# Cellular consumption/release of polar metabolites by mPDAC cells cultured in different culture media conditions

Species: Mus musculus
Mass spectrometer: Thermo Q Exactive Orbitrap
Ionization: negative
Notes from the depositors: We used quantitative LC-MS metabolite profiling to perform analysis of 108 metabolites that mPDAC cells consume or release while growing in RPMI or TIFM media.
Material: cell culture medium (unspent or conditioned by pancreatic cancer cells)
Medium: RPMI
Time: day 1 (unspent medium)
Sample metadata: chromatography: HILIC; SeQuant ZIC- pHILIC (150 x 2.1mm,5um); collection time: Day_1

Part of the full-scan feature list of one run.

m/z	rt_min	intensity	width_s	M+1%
469.207	11.48	2.3e4	11	-
292.202	11.48	2.2e4	45	-
137.044	11.50	8.1e4	7	-
325.079	11.50	6.8e4	10	-
137.012	11.50	6.3e4	13	-
430.871	11.50	5.2e4	10	-
137.037	11.50	4.8e4	12	-
135.022	11.50	2.5e4	6	-
865.159	11.50	2.0e4	11	-
490.838	11.50	1.8e4	15	-
276.963	11.52	1.6e5	12	-
96.961	11.52	8.6e4	27	-
398.948	11.52	4.4e4	12	-
205.054	11.52	2.6e4	16	-
84.007	11.52	2.5e4	25	-
554.827	11.52	2.4e4	17	-
396.995	11.52	1.9e4	13	-
394.849	11.54	2.2e5	16	12
320.970	11.54	1.8e5	12	-
236.904	11.54	1.7e5	18	-
412.860	11.54	1.0e5	12	-
255.914	11.54	9.7e4	19	-
296.871	11.54	5.0e4	17	-
256.919	11.54	4.5e4	17	-
285.021	11.54	4.2e4	11	-
394.036	11.54	4.0e4	11	-
356.864	11.54	3.5e4	19	-
156.937	11.54	3.3e4	16	-
454.817	11.54	3.0e4	12	-
438.856	11.54	2.2e4	12	-
574.801	11.54	2.0e4	11	-
296.059	11.56	7.5e4	14	-
256.912	11.56	7.4e4	18	-
336.890	11.56	6.4e4	18	-
316.879	11.56	6.2e4	14	-
299.017	11.56	4.3e4	7	-
362.999	11.56	3.6e4	13	-
163.026	11.56	2.7e4	59	-
452.827	11.56	2.4e4	14	-
208.206	11.56	2.1e4	16	-
410.870	11.58	2.0e5	12	-
392.860	11.58	1.3e5	14	22
374.850	11.58	1.3e5	13	-
274.874	11.58	6.4e4	25	-
428.881	11.58	5.6e4	7	-
136.963	11.58	5.2e4	12	-
358.890	11.58	4.4e4	20	-
472.826	11.58	4.3e4	12	-
317.985	11.58	4.1e4	16	-
434.817	11.58	3.4e4	12	-
157.125	11.58	2.4e4	25	-
273.925	11.58	2.4e4	11	-
335.024	11.58	1.9e4	7	-
516.816	11.58	1.7e4	12	-
241.003	11.60	1.3e5	30	-
315.882	11.60	8.6e4	14	32
368.915	11.60	5.1e4	14	-
396.959	11.60	4.3e4	22	-
310.995	11.60	3.8e4	19	-
104.004	11.60	3.6e4	54	-
198.993	11.60	3.3e4	12	-
121.030	11.60	2.6e4	28	-
651.076	11.60	2.0e4	17	-
111.010	11.60	1.9e4	14	-
154.089	11.60	1.9e4	54	-
355.013	11.62	1.0e5	13	-
470.838	11.62	5.1e4	13	-
283.032	11.62	4.1e4	14	-
388.973	11.62	3.1e4	18	-
174.939	11.62	2.5e4	17	-
178.895	11.62	2.3e4	16	-
318.981	11.64	1.6e5	20	14
115.004	11.64	5.1e4	8	-
361.010	11.64	5.0e4	12	-
411.870	11.64	3.1e4	12	-
307.119	11.64	3.1e4	30	-
335.104	11.64	3.0e4	30	-
124.002	11.64	2.6e4	36	-
176.897	11.64	2.0e4	14	-
133.698	11.64	1.9e4	12	-
84.013	11.64	1.9e4	11	-
360.014	11.64	1.8e4	7	-
245.127	11.66	6.7e4	16	-
531.114	11.66	4.3e4	13	-
412.028	11.66	4.3e4	11	-
488.848	11.66	4.0e4	12	-
238.912	11.66	3.3e4	45	-
352.852	11.66	1.8e4	29	-
433.137	11.68	9.3e4	13	-
176.945	11.68	7.9e4	34	-
173.106	11.68	5.2e4	14	-
240.007	11.68	4.5e4	28	-
174.940	11.68	2.9e4	24	-
294.907	11.68	2.6e4	73	-
255.094	11.68	2.4e4	10	-
142.052	11.68	2.4e4	6	-
629.093	11.68	2.2e4	13	-
284.270	11.68	1.8e4	11	-
455.119	11.70	3.6e4	17	-
553.096	11.70	3.4e4	17	-
